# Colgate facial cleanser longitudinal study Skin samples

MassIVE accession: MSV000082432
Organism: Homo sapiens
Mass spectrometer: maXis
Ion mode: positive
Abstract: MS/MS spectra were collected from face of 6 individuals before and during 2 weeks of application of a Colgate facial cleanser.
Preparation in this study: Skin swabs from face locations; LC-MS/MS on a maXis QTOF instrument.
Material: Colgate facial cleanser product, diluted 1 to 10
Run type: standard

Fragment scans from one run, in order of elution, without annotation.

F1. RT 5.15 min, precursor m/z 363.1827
strong (>30%): 283.224
medium (5-30%): 284.227
weak (<5%): 109.063 285.226 316.199 322.155 326.310 361.170

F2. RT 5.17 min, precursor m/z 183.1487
strong (>30%): 156.142 183.149
medium (5-30%): 107.086 141.962 157.140 170.056

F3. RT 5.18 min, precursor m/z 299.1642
strong (>30%): 117.093 153.131 223.133 254.223 254.253 261.227 265.246 279.213 281.264
medium (5-30%): 230.035 255.246

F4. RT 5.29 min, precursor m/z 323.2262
strong (>30%): 97.102 111.118 179.078 193.091 235.136 268.266
medium (5-30%): 98.105 112.119 113.128 125.129 165.055 194.097 207.109 295.199

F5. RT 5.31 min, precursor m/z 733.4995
strong (>30%): 268.262 371.323 393.308
medium (5-30%): 107.090 126.053 235.209 269.264 270.256 315.170 328.251 333.166 333.260 372.332 394.313 395.323
weak (<5%): 364.183 379.139 387.164 409.147 637.374 649.329

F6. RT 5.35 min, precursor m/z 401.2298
strong (>30%): 187.026 261.244 305.265 341.198 379.178
medium (5-30%): 118.040 151.096 163.075 191.031 217.011 231.051 231.072 298.218 342.200 351.139 352.164 362.176 369.179 383.239 384.125 397.219 398.188

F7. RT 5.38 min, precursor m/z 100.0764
strong (>30%): 100.077
medium (5-30%): 100.115

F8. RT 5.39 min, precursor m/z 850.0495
strong (>30%): 808.002 850.056
medium (5-30%): 543.960 563.973 675.981 809.008
weak (<5%): 359.943 371.282 451.952 583.978 676.978 695.999

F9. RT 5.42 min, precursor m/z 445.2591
strong (>30%): 305.268 306.273
medium (5-30%): 86.093 149.067 151.097 195.123 231.052 269.259 333.136 341.322 349.295 351.149 366.323 369.171 379.184 380.192 397.193
weak (<5%): 268.262 340.327 353.148 365.313 386.220

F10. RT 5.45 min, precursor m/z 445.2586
strong (>30%): 305.269
medium (5-30%): 151.098 268.263 306.271 349.298 380.185 443.348
weak (<5%): 195.117 231.062 351.147 366.324 367.174 381.180 385.236

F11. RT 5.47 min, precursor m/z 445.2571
strong (>30%): 305.262
medium (5-30%): 85.104 89.058 151.090 306.265 349.284 361.167 374.166 397.192
weak (<5%): 124.038 177.113 252.035 350.276 351.144 364.300 365.298 366.326 367.181 376.193 379.172 380.195 407.178

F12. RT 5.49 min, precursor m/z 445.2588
strong (>30%): 305.268
medium (5-30%): 89.057 151.099 195.127 306.274 307.292 315.131 333.123 349.296 351.158 366.326 385.223 397.218 407.164
weak (<5%): 243.231 271.149 323.275 338.135 350.302 367.321 379.153 392.191

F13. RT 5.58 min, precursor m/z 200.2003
strong (>30%): 200.200
medium (5-30%): 88.075

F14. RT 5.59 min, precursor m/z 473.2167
strong (>30%): 393.321 473.216
medium (5-30%): 239.150 394.323
weak (<5%): 85.105 133.088 134.085 151.095 177.111 195.129 240.152 305.206 325.239 353.269 369.258 393.825

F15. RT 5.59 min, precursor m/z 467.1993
strong (>30%): 467.198
medium (5-30%): 229.146 273.171 299.190 317.201 343.213 361.224 379.186 386.230 387.250 388.259 389.253 405.251 406.253
weak (<5%): 189.046 212.130 327.253 371.264 385.191 385.304 390.248 407.215

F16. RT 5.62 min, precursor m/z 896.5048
strong (>30%): 371.276 451.236
medium (5-30%): 372.282 452.238 467.198
weak (<5%): 373.289 473.219 517.256

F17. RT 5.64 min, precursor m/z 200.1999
strong (>30%): 200.198
medium (5-30%): 200.237
weak (<5%): 199.165

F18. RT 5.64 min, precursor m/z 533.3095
strong (>30%): 393.320 437.345 454.373
medium (5-30%): 89.060 133.084 134.091 177.113 243.233 283.175 394.324 438.348 455.375
weak (<5%): 195.121 239.152 395.327

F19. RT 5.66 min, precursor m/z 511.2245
strong (>30%): 511.222
medium (5-30%): 227.130 229.146 232.066 233.074 266.169 299.192 317.208 361.225 405.254 429.317 431.266 431.313 432.266 437.337 455.363
weak (<5%): 211.141 229.755 265.168 335.207 429.246 430.275

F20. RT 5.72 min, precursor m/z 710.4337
strong (>30%): 630.477 631.481
medium (5-30%): 133.085 177.112 243.231 569.424 613.449 632.487
weak (<5%): 89.059 199.206 221.140 287.260 635.429

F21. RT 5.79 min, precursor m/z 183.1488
strong (>30%): 183.150
medium (5-30%): 97.965 143.956 149.136 156.139 170.834

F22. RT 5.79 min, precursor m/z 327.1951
strong (>30%): 327.196
medium (5-30%): 95.012 100.070 143.000 161.005 171.083 212.016 214.000 233.160 267.172 282.293 295.140 297.109 299.113 309.214

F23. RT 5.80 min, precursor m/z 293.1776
strong (>30%): 134.089 151.091 199.148 259.196 277.218
medium (5-30%): 287.005

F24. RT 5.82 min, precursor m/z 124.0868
strong (>30%): 124.088
medium (5-30%): 100.939

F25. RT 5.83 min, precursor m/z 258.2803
strong (>30%): 258.277
medium (5-30%): 240.274

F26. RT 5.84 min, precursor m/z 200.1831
strong (>30%): 128.107 142.122 168.139 170.153 196.170
medium (5-30%): 93.069 99.079 100.074 114.090 116.096 129.087 129.107 139.150 144.102 156.137 161.128 162.134 182.154 184.168 187.105 198.183

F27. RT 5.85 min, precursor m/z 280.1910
strong (>30%): 280.193
medium (5-30%): 117.072 123.116 165.084 224.131
weak (<5%): 169.084 207.948 224.280 225.136

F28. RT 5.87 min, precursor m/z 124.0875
strong (>30%): 124.088
medium (5-30%): 123.076 123.096 124.042
weak (<5%): 123.961

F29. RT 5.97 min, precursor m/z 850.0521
strong (>30%): 808.001 850.052
medium (5-30%): 299.926 319.931 543.959 563.961 675.986 809.013
weak (<5%): 234.925 245.933 246.913 248.923 359.940 431.942 810.003

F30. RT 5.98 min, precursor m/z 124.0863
strong (>30%): 124.088
medium (5-30%): 104.957

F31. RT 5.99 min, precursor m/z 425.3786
strong (>30%): 322.311
medium (5-30%): 323.313 425.373
weak (<5%): 361.180

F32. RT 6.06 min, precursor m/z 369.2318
strong (>30%): 107.071 268.267 289.278
medium (5-30%): 89.057 187.032 189.023 212.090 251.203 327.192 328.202 329.202 349.189 353.349
weak (<5%): 349.937

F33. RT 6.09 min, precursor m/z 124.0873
strong (>30%): 124.086
medium (5-30%): 123.115 124.042

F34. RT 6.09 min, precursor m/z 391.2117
strong (>30%): 311.255
medium (5-30%): 149.024 167.042 220.150 261.148 312.272 314.245 349.172
weak (<5%): 148.956

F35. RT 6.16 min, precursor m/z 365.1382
strong (>30%): 365.141
medium (5-30%): 123.091 181.124 267.155 331.265 360.673 363.116
weak (<5%): 172.937

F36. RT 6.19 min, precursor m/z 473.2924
strong (>30%): 333.302 377.326 383.181 394.350
medium (5-30%): 85.101 132.099 183.110 195.135 239.164 340.949 343.157 378.343 384.168 385.187 391.346 406.345 411.160 436.215 457.172
weak (<5%): 333.890 334.289

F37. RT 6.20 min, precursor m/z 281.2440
strong (>30%): 123.125 168.039 281.245
medium (5-30%): 128.158 178.073 225.965 263.196

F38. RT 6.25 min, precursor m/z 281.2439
strong (>30%): 121.100 281.243
medium (5-30%): 149.021 221.228

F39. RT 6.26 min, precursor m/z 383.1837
strong (>30%): 107.071 383.186
medium (5-30%): 133.082 141.161 142.943 197.231 249.098 276.183 325.220 381.305

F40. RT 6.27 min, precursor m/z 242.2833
strong (>30%): 201.182 242.286
medium (5-30%): 103.074 109.101 124.073 183.102 183.143 183.172 200.072 202.189 219.195 225.144
weak (<5%): 95.080 187.008

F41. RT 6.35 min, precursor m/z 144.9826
strong (>30%): 121.967 144.985
medium (5-30%): 103.957 119.889 122.975 131.964

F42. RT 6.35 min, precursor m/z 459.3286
strong (>30%): 377.328 459.334
medium (5-30%): 101.058 231.067 240.225 269.182 271.193 277.147 286.197 315.209 315.230 340.217 377.157 377.178 378.325 379.339 395.176 396.180 439.204 440.360 457.251 457.291

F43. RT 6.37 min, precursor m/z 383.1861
strong (>30%): 107.068 383.184
medium (5-30%): 127.109 156.066 187.035 197.232 254.135 272.146 303.288 367.852
weak (<5%): 380.838

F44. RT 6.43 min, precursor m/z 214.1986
strong (>30%): 128.106 156.141 170.154 187.111 210.183 214.197
medium (5-30%): 85.063 113.095 114.085 130.108 142.121 168.140 171.151 180.172 182.156 184.166 196.170 197.169 198.186 199.188 208.201
weak (<5%): 136.179

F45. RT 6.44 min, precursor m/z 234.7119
strong (>30%): 99.079 128.106 142.121 156.140 161.125 199.197 210.188 214.191 224.201
medium (5-30%): 168.139 170.148 213.196 226.209

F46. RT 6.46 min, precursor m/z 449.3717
strong (>30%): 369.295 370.300 449.375
medium (5-30%): 215.179 324.336 325.321 346.311 391.367 392.364 447.267 447.295
weak (<5%): 347.191

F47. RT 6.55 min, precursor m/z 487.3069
strong (>30%): 347.316
medium (5-30%): 151.097 195.120 231.050 348.318 349.321 391.344
weak (<5%): 133.085 392.340 408.385

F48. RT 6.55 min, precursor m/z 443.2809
strong (>30%): 107.070 187.023 303.288 347.316
medium (5-30%): 151.094 152.098 181.127 268.976 304.291 324.322 347.359 348.319 349.322 361.333 362.335 364.337 383.242 384.252
weak (<5%): 133.094 385.232 423.785 441.317

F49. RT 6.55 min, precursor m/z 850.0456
strong (>30%): 369.297 449.258 471.240 807.999 850.045
medium (5-30%): 227.927 324.328 370.309 427.391 450.259 451.953 465.212 472.233 515.973 523.954 543.961 655.972 675.989 751.518 767.493 768.493 809.001

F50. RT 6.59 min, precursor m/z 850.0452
strong (>30%): 808.006 850.049
medium (5-30%): 228.908 324.325 347.315 427.272 427.384 451.953 543.969 675.979 676.974 809.001
weak (<5%): 276.974 296.306 319.941 348.324 359.951 388.006 431.948 449.240 471.230 773.507

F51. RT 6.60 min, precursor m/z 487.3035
strong (>30%): 347.315
medium (5-30%): 151.096 195.120 348.319 391.341 408.368
weak (<5%): 133.087 392.345 427.276

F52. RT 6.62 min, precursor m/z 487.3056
strong (>30%): 347.315 391.340
medium (5-30%): 133.087 151.096 195.120 348.321 392.344 408.368
weak (<5%): 111.116 405.348 409.362

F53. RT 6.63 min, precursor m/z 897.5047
strong (>30%): 369.298 471.236
medium (5-30%): 324.326 370.300 450.254 451.251 472.241 473.234 817.545 818.545 819.548
weak (<5%): 427.372 428.390 445.262

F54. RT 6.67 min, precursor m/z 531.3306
strong (>30%): 391.340
medium (5-30%): 89.058 195.120 392.346 393.346 435.367 452.392
weak (<5%): 133.087 177.109 239.149 453.399 471.296

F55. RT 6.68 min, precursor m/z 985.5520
strong (>30%): 413.324 515.264
medium (5-30%): 414.327 415.330 493.281 516.267 905.592 906.597

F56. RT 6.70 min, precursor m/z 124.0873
strong (>30%): 124.088
medium (5-30%): 96.052

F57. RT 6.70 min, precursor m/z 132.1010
strong (>30%): 132.102
medium (5-30%): 121.965

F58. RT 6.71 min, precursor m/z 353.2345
strong (>30%): 85.104 99.119 100.116 143.000 155.181 211.242 275.201 295.248 324.321 331.297
medium (5-30%): 113.131 156.181 169.195 222.051 255.088 334.332 337.224 338.341 351.216 351.305

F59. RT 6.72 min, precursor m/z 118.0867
strong (>30%): 118.086
medium (5-30%): 101.060

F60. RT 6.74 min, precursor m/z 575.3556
strong (>30%): 435.367 436.369
medium (5-30%): 89.059 133.085 177.113 239.154 437.373 496.418 515.326
weak (<5%): 197.228 409.224 479.396 493.439 496.276 497.276 497.416
